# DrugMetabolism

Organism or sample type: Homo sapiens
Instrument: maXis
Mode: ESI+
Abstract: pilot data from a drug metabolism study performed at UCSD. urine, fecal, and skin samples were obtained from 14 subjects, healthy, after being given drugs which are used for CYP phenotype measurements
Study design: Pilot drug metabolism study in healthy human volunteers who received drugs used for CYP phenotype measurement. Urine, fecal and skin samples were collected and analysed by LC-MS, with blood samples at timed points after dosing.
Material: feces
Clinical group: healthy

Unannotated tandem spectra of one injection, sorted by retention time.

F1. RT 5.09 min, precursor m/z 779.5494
440.2043|7,451.2603|5,452.2715|6,463.2054|5,763.4866|7,775.5027|10,776.5138|5,777.4468|8,777.5490|5,779.5505|100

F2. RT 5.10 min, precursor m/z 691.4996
249.1565|4,302.2672|6,365.1378|4,631.4293|6,653.2100|3,670.4712|4,675.4358|4,689.4504|6,689.4999|4,691.4985|100

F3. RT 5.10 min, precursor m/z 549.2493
299.3698|7,337.0995|7,509.2942|7,521.2529|9,545.3966|7,545.4564|6,546.4059|100,547.3529|25,547.4140|36,549.2499|98

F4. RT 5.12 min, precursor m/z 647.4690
213.1588|3,217.1122|3,271.1526|3,337.1053|23,338.1167|3,563.8362|3,582.4229|3,644.4033|3,645.4516|5,647.4722|100

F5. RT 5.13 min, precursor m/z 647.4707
153.0014|2,337.0660|2,337.1041|30,443.3376|2,644.0037|3,644.3967|3,644.4683|2,644.5389|2,645.4155|5,647.4666|100

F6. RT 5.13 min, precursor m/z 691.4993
177.1005|3,510.4124|4,558.7252|3,569.3483|3,612.0092|3,687.4692|3,688.5010|5,689.3710|4,689.4450|5,691.4937|100

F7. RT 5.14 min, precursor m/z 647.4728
145.0659|2,201.0879|2,301.1558|3,337.1026|31,338.1090|5,483.3365|3,514.9703|3,645.3401|4,645.4357|6,647.4687|100

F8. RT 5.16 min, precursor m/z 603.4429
97.0998|2,192.1806|2,223.1348|2,352.2437|2,405.2979|2,424.9364|2,583.4995|3,600.4395|2,601.4182|3,603.4444|100

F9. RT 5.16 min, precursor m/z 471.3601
189.1102|9,219.1377|4,425.3409|4,426.3440|4,439.3902|4,453.3364|15,454.3386|5,455.3447|7,469.3372|8,471.3619|100

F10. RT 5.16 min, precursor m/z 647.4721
196.1768|4,221.1656|6,251.1211|4,337.1039|64,338.0984|7,484.3863|5,644.0040|4,644.4111|4,645.4434|9,647.4695|100

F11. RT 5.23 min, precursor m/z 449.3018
184.0649|6,208.2244|7,253.1179|7,268.0540|6,331.2644|6,387.3228|16,429.3761|11,433.3237|10,447.2733|10,449.3046|100

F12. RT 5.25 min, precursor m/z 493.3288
105.0312|5,139.1071|5,145.0869|7,211.0956|7,277.2072|8,450.3340|9,490.8576|6,491.2693|7,491.3280|13,493.3296|100

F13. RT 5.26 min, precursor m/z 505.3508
197.1262|4,207.0952|4,225.1103|5,258.1845|4,450.4366|3,465.3399|3,502.3816|5,503.2911|6,503.3237|5,505.3493|100

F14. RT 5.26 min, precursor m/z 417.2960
147.1241|5,180.0884|4,187.1098|5,247.1975|4,257.0291|4,333.0366|4,351.1491|4,414.3307|5,415.3273|4,417.2986|100

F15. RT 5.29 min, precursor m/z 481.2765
201.1631|4,409.3123|5,425.3398|9,443.3518|12,444.3542|6,461.3620|16,478.3268|5,479.3061|3,479.3492|17,481.2771|100

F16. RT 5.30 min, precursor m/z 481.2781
259.1663|5,299.2106|6,315.1979|6,425.3310|5,443.3548|13,444.3345|5,444.3781|5,479.2519|8,479.3504|16,481.2776|100

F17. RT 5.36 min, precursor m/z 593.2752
146.0873|6,233.1888|10,298.1714|7,367.1803|6,371.1849|7,411.3774|10,528.2958|6,557.4023|7,591.3696|6,593.2765|100

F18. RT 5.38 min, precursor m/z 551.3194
231.0876|5,449.2363|3,451.2705|3,477.2420|4,509.3146|3,548.3199|3,548.3721|3,549.3010|6,549.3735|9,551.3191|100

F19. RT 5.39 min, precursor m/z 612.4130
159.0992|10,283.2585|16,335.0492|10,411.3465|20,453.3389|10,609.3364|22,609.4152|16,610.2908|15,610.8942|10,612.4110|100

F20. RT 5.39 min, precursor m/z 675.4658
81.0692|9,181.0517|7,276.0730|6,284.2562|6,337.1003|21,365.1357|55,672.4639|11,673.4124|8,673.4763|19,675.4651|100

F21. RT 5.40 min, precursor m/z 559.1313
144.0710|3,225.0700|5,227.0430|2,288.0048|3,341.1985|3,357.0862|2,372.1024|2,373.0934|6,557.4225|4,559.1331|100

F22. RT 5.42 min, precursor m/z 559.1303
187.1062|3,207.1334|7,226.0416|5,266.1430|4,301.2103|4,373.1091|5,374.0992|5,507.3909|4,557.3801|5,559.1311|100

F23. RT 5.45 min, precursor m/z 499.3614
99.0439|6,155.0079|16,206.1626|10,207.1072|8,226.0974|7,307.2274|6,483.3484|7,496.3464|8,497.2811|71,499.3566|100

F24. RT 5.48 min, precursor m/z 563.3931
207.1327|100,251.1227|29,265.2516|59,266.1439|17,267.1516|22,283.2618|21,298.1370|38,561.3856|17,561.4183|19,563.3960|54

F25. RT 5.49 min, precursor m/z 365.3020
139.1173|3,145.0970|3,174.1263|4,180.9860|3,215.0793|3,243.1040|3,281.0811|3,325.1118|4,363.1143|3,365.3013|100

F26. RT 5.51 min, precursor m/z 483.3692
85.0972|5,99.1101|9,123.0737|6,157.0968|6,307.0154|5,435.3949|6,439.3220|8,481.2766|9,481.3500|100,483.3759|52

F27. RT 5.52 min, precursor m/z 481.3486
143.0142|7,209.0873|9,315.2214|8,351.1878|7,373.3351|8,379.2350|12,457.7245|8,478.3337|20,479.3295|15,481.3517|100

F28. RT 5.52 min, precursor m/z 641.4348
137.0992|9,157.0997|13,259.1098|10,277.1011|13,291.2168|13,440.0925|13,638.4370|14,638.5049|20,639.4547|14,641.4337|100

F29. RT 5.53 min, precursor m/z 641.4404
115.0740|8,337.1085|7,370.2353|7,482.3554|8,625.6008|6,638.4509|14,638.5094|7,639.3608|14,639.4595|25,641.4357|100

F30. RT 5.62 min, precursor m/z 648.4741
99.0771|9,108.0848|11,117.0844|13,137.1031|12,157.1215|8,175.1305|16,215.1474|8,337.1049|100,338.1081|13,646.4406|9

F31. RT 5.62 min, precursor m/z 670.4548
303.1515|8,310.0478|8,498.2373|8,667.3725|11,667.4542|74,667.7914|50,668.1179|42,668.3894|14,668.4595|17,670.4561|100

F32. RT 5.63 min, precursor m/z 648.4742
108.0843|14,115.0705|11,117.0869|24,157.1221|9,175.1275|11,224.1691|8,233.1723|28,337.1046|100,338.1092|22,645.4387|7

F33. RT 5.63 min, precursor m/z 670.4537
355.7799|12,365.1368|14,667.4517|61,667.5046|19,667.5667|12,667.7825|49,668.1178|15,668.4534|23,668.5291|14,670.4574|100

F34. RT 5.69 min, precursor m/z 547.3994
108.0500|27,137.1313|21,207.0983|100,221.1155|67,222.0876|22,233.1561|21,282.1448|35,319.2262|21,349.2242|26,494.0187|20

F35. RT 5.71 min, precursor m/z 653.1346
108.0813|3,117.0882|5,137.1053|7,217.1054|7,337.1038|100,338.1076|11,339.1059|4,505.3492|4,649.4909|4,651.4471|11

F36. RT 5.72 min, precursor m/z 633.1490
117.0871|4,157.0814|5,223.0590|9,356.0792|5,357.0640|8,371.1031|7,372.1022|10,373.1035|8,631.4523|10,633.1487|100

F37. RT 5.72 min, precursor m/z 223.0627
132.9550|25,151.0176|25,153.9418|31,153.9657|37,182.9590|61,191.0016|27,200.9701|93,207.0306|100,208.9913|34,209.0249|38

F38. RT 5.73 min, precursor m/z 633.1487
320.7367|6,355.0750|6,357.0665|12,372.1068|6,374.0988|9,630.4639|6,631.3748|6,631.4500|6,631.4843|6,633.1480|100

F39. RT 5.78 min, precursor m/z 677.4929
117.0891|13,157.1180|15,166.1267|17,175.1333|23,195.1493|12,204.1500|43,291.2147|12,337.1042|39,365.1348|100,675.4387|23

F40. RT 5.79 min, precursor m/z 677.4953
157.1192|13,175.1346|18,195.1467|13,233.1767|20,291.2187|21,337.1024|51,365.1369|100,366.1401|15,501.3503|10,675.4672|11

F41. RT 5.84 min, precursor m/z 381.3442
80.0522|39,105.0673|76,145.1013|55,161.1278|47,162.1126|36,173.1304|40,215.1390|36,250.0912|37,255.2216|40,338.3467|100

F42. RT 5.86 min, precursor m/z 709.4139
117.0884|29,166.1242|25,175.1298|11,233.1722|15,337.1060|23,365.1357|79,583.8896|10,707.3898|48,707.4793|11,709.4131|100

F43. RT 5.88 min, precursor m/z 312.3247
85.0978|6,139.9659|8,149.0571|10,161.9654|6,187.1617|8,204.1092|6,230.1147|6,293.1833|6,309.0417|8,312.3257|100

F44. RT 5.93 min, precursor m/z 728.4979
99.0759|21,117.0876|49,157.1196|31,166.1258|42,215.1588|21,233.1684|20,273.1865|20,337.1000|29,563.3831|52,728.4995|100

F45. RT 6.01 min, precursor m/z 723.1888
108.0801|20,115.0705|29,117.0873|100,137.1035|62,166.1266|26,175.1315|100,233.1729|38,291.2233|19,337.1058|18,663.4608|23

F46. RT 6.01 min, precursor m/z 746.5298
101.0910|26,157.1222|23,186.1263|18,215.1447|42,233.1727|24,273.1831|25,291.2143|27,302.2093|19,389.2488|29,744.8428|100

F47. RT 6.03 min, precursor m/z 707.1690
223.0632|6,285.0103|5,298.0751|6,301.0564|6,365.1351|30,366.1388|6,371.1018|10,372.1057|6,373.1001|7,707.1686|100

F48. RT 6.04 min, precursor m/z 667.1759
225.0378|16,239.0910|15,341.0183|40,355.0687|56,359.0244|57,360.0293|26,429.0822|100,430.0883|46,431.0886|14,438.2863|13

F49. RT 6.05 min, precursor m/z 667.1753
99.0753|25,117.0904|29,137.1036|22,239.0983|25,355.0714|73,356.0680|27,359.0279|82,429.0918|100,430.0925|61,431.0807|29

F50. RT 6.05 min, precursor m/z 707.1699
299.0643|10,355.0688|9,356.0739|5,365.1376|19,371.0995|7,371.1338|5,373.0984|14,429.0859|8,431.0996|5,707.1689|100

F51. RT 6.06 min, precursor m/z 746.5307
87.0412|14,117.0870|26,157.1181|15,175.1299|23,186.1240|28,273.1861|20,447.2923|22,563.3807|18,742.9935|16,744.8447|100

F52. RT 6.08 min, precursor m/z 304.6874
116.9662|49,133.0998|21,140.9830|27,141.9823|23,150.9500|22,171.1185|24,171.9760|100,293.6927|41,294.1859|27,303.1138|24

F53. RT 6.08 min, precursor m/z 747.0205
115.0735|14,117.0925|9,175.1310|10,186.1193|12,243.1547|11,273.1785|21,429.3706|11,505.3230|13,744.8462|51,745.1771|100

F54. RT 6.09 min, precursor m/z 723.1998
99.0741|32,108.0812|19,115.0723|44,117.0868|47,137.1030|46,166.1246|19,175.1312|100,195.1430|24,233.1749|44,721.5222|21

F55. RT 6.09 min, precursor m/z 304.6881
81.0626|39,85.0967|67,139.9863|52,171.9767|100,173.9742|81,180.0909|42,264.1628|52,287.2016|61,293.1787|74,300.9035|51

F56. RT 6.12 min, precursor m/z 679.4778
175.1302|9,267.1872|7,337.1048|58,365.1364|100,366.1318|24,380.2483|10,399.3755|8,447.2909|11,677.4827|14,679.4697|8

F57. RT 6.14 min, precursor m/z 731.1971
81.0268|33,99.0763|73,108.0805|42,115.0725|38,117.0864|100,137.1042|51,166.1254|48,175.1304|49,215.1454|31,273.1868|41

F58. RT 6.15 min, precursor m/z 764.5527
101.0920|21,108.0805|34,117.0881|69,137.1030|32,175.1328|100,195.1474|43,233.1693|55,262.1976|27,291.2142|44,349.2580|28

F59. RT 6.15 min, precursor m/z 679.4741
215.1365|12,336.0747|11,337.0695|10,337.1016|66,338.1094|20,365.1371|100,366.1389|43,496.3348|12,621.4235|14,677.4814|12

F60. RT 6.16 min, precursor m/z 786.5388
365.1378|10,366.1370|8,782.5880|9,783.5428|17,783.6154|10,783.8703|11,784.2083|11,784.5420|8,784.6117|7,786.5383|100
